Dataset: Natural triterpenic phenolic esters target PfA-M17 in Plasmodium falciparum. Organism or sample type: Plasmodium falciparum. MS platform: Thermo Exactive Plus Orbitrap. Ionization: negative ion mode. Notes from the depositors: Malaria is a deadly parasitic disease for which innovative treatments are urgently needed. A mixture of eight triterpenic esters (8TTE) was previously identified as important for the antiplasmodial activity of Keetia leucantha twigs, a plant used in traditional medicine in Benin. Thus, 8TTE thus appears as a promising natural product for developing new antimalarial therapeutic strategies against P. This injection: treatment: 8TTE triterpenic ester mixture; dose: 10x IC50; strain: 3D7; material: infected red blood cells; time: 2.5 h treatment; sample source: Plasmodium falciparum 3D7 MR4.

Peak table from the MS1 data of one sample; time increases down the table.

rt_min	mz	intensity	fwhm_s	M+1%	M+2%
21.12	474.394	4.9e5	5	-	-
21.13	384.274	3.1e6	5	23	-
21.13	324.253	5.6e5	6	-	-
21.13	499.337	4.4e5	7	-	-
21.14	365.279	2.6e6	6	26	-
21.16	445.318	8.2e5	8	27	32
21.16	297.242	6.7e5	6	18	-
21.16	444.342	4.6e5	7	-	-
21.17	411.357	1.7e6	7	26	-
21.17	368.327	1.4e6	5	22	-
21.17	409.342	8.5e5	13	-	-
21.17	414.284	7.6e5	9	-	-
21.17	404.303	6.3e5	6	-	-
21.17	415.352	5.7e5	8	27	-
21.17	430.326	5.1e5	6	-	-
21.18	263.164	2.8e6	7	16	-
21.18	469.330	1.3e6	9	32	-
21.18	485.357	1.3e6	7	29	-
21.18	461.313	5.3e5	7	-	-
21.18	403.316	4.0e5	34	-	-
21.19	447.334	6.2e5	23	27	20
21.20	430.279	2.0e6	6	24	-
21.21	376.261	1.8e6	5	17	-
21.21	443.383	1.5e6	6	30	-
21.21	284.241	1.1e6	6	-	-
21.21	340.284	6.3e5	6	25	-
21.21	428.337	5.6e5	5	27	-
21.21	374.232	4.1e5	5	-	-
21.22	355.295	4.2e6	6	21	-
21.22	486.389	9.9e5	23	30	-
21.22	391.272	9.5e5	6	22	31
21.22	493.326	5.8e5	6	25	-
21.23	443.303	1.3e6	5	27	29
21.24	481.399	1.7e6	6	30	-
21.24	399.358	1.2e6	6	29	-
21.24	495.378	5.7e5	7	26	-
21.25	393.311	9.2e5	9	25	-
21.25	378.336	7.3e5	7	28	-
21.26	471.346	1.5e6	5	32	-
21.26	647.392	1.5e6	7	46	11
21.27	384.253	9.9e5	5	26	-
21.28	470.358	7.6e5	6	24	-
21.28	368.279	7.4e5	12	25	-
21.29	465.331	3.0e6	6	28	-
21.29	319.226	3.0e6	7	21	-
21.29	399.285	1.7e6	6	21	-
21.29	453.368	1.4e6	10	28	-
21.30	272.222	3.2e6	5	16	-
21.30	334.238	6.0e5	6	-	-
21.30	406.300	4.1e5	5	-	-
21.31	425.300	2.4e6	6	24	-
21.31	431.310	1.5e6	6	23	-
21.31	404.303	1.4e6	5	-	-
21.31	368.327	8.6e5	6	22	-
21.31	407.267	4.7e5	6	-	-
21.33	290.175	4.6e5	5	-	-
21.34	674.180	4.2e6	10	42	-
21.34	646.185	1.7e6	8	44	8
21.34	290.211	4.4e5	6	-	-
21.35	407.326	3.1e6	6	28	-
21.35	632.170	2.2e6	9	40	9
21.35	474.394	1.2e6	6	-	-
21.35	519.397	9.2e5	7	26	-
21.35	827.753	5.8e5	5	55	-
21.35	306.242	5.3e5	5	24	-
21.35	472.381	5.1e5	18	-	-
21.35	342.263	4.8e5	6	-	-
21.35	518.401	4.3e5	6	-	-
21.36	617.382	1.2e6	12	44	10
21.36	439.352	6.0e5	6	28	-
21.36	837.701	5.4e5	5	57	-
21.37	423.321	3.3e6	7	25	3
21.37	526.456	2.1e6	11	31	6
21.37	359.290	6.5e5	8	20	-
21.37	339.198	5.0e5	6	22	-
21.37	676.187	4.3e5	10	-	-
21.38	412.317	9.8e5	5	19	-
21.38	373.261	5.0e5	7	22	-
21.38	299.269	4.0e5	8	-	-
21.39	495.342	1.5e6	6	29	-
21.40	469.435	1.8e6	7	31	-
21.41	401.337	1.0e6	13	23	-
21.42	769.675	2.4e6	5	49	13
21.43	810.525	8.3e5	80	48	-
21.43	835.530	4.2e5	60	-	-
21.44	399.321	1.7e6	7	22	-
21.44	418.289	9.1e5	6	-	-
21.45	443.347	4.0e6	5	26	4
21.45	582.446	3.0e6	6	35	6
21.45	473.321	8.2e5	6	29	-
21.45	445.326	6.6e5	6	22	-
21.45	297.253	5.6e5	6	-	-
21.45	529.383	4.5e5	6	33	-
21.45	515.404	4.2e5	6	32	-
21.45	711.597	4.1e5	4	43	-
21.45	459.342	4.0e5	6	-	-
21.45	401.300	4.1e6	7	21	-
21.45	640.524	4.0e6	4	41	8
21.45	346.239	1.2e6	5	17	-
21.46	349.248	3.9e5	6	-	-
21.51	286.237	1.2e6	6	16	-
21.51	459.334	4.6e5	5	24	28
21.51	851.752	4.3e5	4	65	-
21.52	488.409	3.5e6	6	-	-
21.52	855.783	3.4e6	4	58	15
21.52	647.392	7.4e5	8	44	-
21.52	503.421	7.3e5	5	25	-
21.53	533.412	1.8e6	6	31	-
21.53	532.416	8.7e5	6	-	-
21.53	509.391	3.8e5	7	-	-
21.55	370.258	4.4e5	5	22	-
21.55	427.406	4.1e5	7	-	-
21.55	460.352	4.0e5	7	31	-
21.56	357.311	1.9e6	6	23	-
21.56	417.332	9.2e5	6	21	-
21.56	421.306	7.8e5	7	24	-
21.57	468.378	9.1e5	7	27	-
21.57	481.362	7.6e5	12	-	-
21.57	457.399	6.8e5	9	27	-
21.58	338.269	9.1e5	5	25	-
21.58	373.269	7.5e5	5	19	14
21.58	266.211	5.8e5	6	18	-
21.58	528.472	5.0e5	6	31	-
21.59	481.399	1.8e6	6	31	-
21.60	397.342	6.5e5	6	24	-
21.60	379.295	6.1e5	7	23	-
21.61	272.222	1.2e6	5	16	-
21.61	442.363	4.3e5	6	26	-
21.61	414.313	4.0e5	7	-	-
21.62	378.336	1.5e6	7	24	-
21.62	432.383	1.2e6	9	29	-
21.62	519.397	8.6e5	6	26	-
21.62	518.401	4.2e5	5	-	-
21.62	792.716	4.1e5	4	50	-
21.62	459.306	3.8e5	6	-	-
21.63	475.390	3.4e6	5	27	4
21.63	324.253	1.6e6	5	23	-
21.63	474.394	8.9e5	5	-	-
21.64	428.311	2.6e6	5	23	4
21.64	455.420	1.0e6	5	29	-
21.64	435.321	6.4e5	6	28	-
21.64	624.431	5.0e5	5	34	-
21.65	423.357	8.4e5	6	27	-
21.65	459.334	6.4e5	5	27	30
21.65	462.368	3.9e5	6	24	-
21.66	814.557	9.6e5	95	50	-
21.67	838.556	6.3e5	89	-	-
21.69	384.253	9.2e5	5	26	-
21.72	385.342	1.9e6	6	25	-
21.72	427.316	4.3e5	13	24	-
21.73	359.290	2.7e6	15	20	-
21.74	299.269	1.5e6	14	18	-
21.74	334.237	1.3e6	5	21	-
21.74	382.295	5.6e5	6	24	-
21.75	385.306	1.0e6	6	26	-
21.76	484.374	8.2e5	6	28	-
21.77	521.394	1.1e6	6	30	-
21.78	469.399	6.5e5	6	30	-
21.82	406.342	9.0e5	9	25	-
21.82	434.289	4.7e5	7	30	-
21.83	445.326	5.2e5	6	25	-
21.84	485.358	1.6e6	6	31	-
21.84	455.347	7.3e5	7	29	-
21.84	543.294	4.5e5	5	37	-
21.87	498.353	4.9e5	7	30	-
21.88	415.352	2.5e6	9	24	3
21.88	532.416	1.0e6	7	-	-
21.88	317.211	7.5e5	13	23	-
21.88	463.365	4.5e5	6	25	27
21.89	855.784	3.5e6	5	57	16
21.89	488.409	3.1e6	6	-	-
21.89	354.263	7.8e5	7	23	-
21.89	503.421	5.8e5	5	27	-
21.90	765.680	1.1e6	5	49	14
21.91	736.489	2.7e6	69	45	-
21.91	533.412	2.0e6	7	28	5
21.91	483.378	1.3e6	6	24	-
21.91	337.285	7.5e5	6	23	-
21.91	747.515	6.1e5	42	41	-
21.92	712.489	2.8e6	91	40	-
21.92	783.691	1.2e6	5	48	14
21.93	391.272	2.4e6	5	22	33
21.93	443.347	4.4e5	7	28	-
21.94	400.305	2.4e6	6	24	-
21.94	449.337	1.1e6	6	27	-
21.96	455.420	4.4e5	6	29	-
21.97	370.258	7.2e5	5	22	-
21.97	429.331	5.6e5	6	24	-
21.97	373.306	4.5e5	7	21	-
21.99	497.394	6.9e5	7	28	-
21.99	528.271	4.6e5	5	29	-
22.00	444.343	4.0e5	6	21	-
22.01	411.321	3.2e6	6	26	3
22.01	466.363	8.2e5	6	28	-
22.01	395.290	4.2e5	8	25	-
22.03	318.242	3.9e5	6	26	-
22.03	413.337	3.9e5	10	27	-
22.04	568.503	6.5e5	14	34	-
22.04	269.247	5.4e5	8	19	-
22.04	386.269	4.8e5	5	27	-
22.06	441.405	3.8e5	11	28	-
22.06	455.384	1.9e6	17	28	4
22.07	468.331	5.2e5	7	27	-
22.08	482.394	4.1e5	6	31	-
22.13	337.285	9.8e5	6	25	-
22.14	299.200	5.4e5	5	23	-
22.15	469.436	7.4e5	6	28	-
22.15	326.269	7.0e5	6	19	-
22.15	277.216	5.6e5	5	18	-
22.15	492.404	4.3e5	8	33	-
22.16	357.311	7.5e5	11	22	-
22.17	471.379	1.9e6	8	28	4
22.17	339.300	6.3e5	11	21	-
22.23	387.322	8.3e5	13	-	-
22.23	502.413	4.2e5	15	26	32
22.24	327.301	3.9e5	7	22	-
22.26	372.253	8.3e5	5	25	-
22.27	448.305	2.4e6	5	28	4
22.29	396.347	1.1e6	14	26	-
22.30	395.363	7.6e5	10	27	-
22.31	345.275	3.3e6	6	23	2
22.32	489.276	3.9e5	5	34	-
22.34	447.334	2.0e6	6	24	30
22.35	526.457	2.2e6	7	32	5
22.36	400.305	1.5e6	6	24	3
22.37	469.399	4.4e5	10	29	-
22.38	466.363	5.9e5	6	24	-
22.39	283.238	4.3e5	8	19	-
22.40	469.363	1.9e6	6	27	4
22.40	445.319	5.4e5	6	28	24
22.41	401.337	4.9e5	7	26	-
22.42	417.324	4.4e5	7	-	-
22.43	381.347	5.2e5	7	25	-
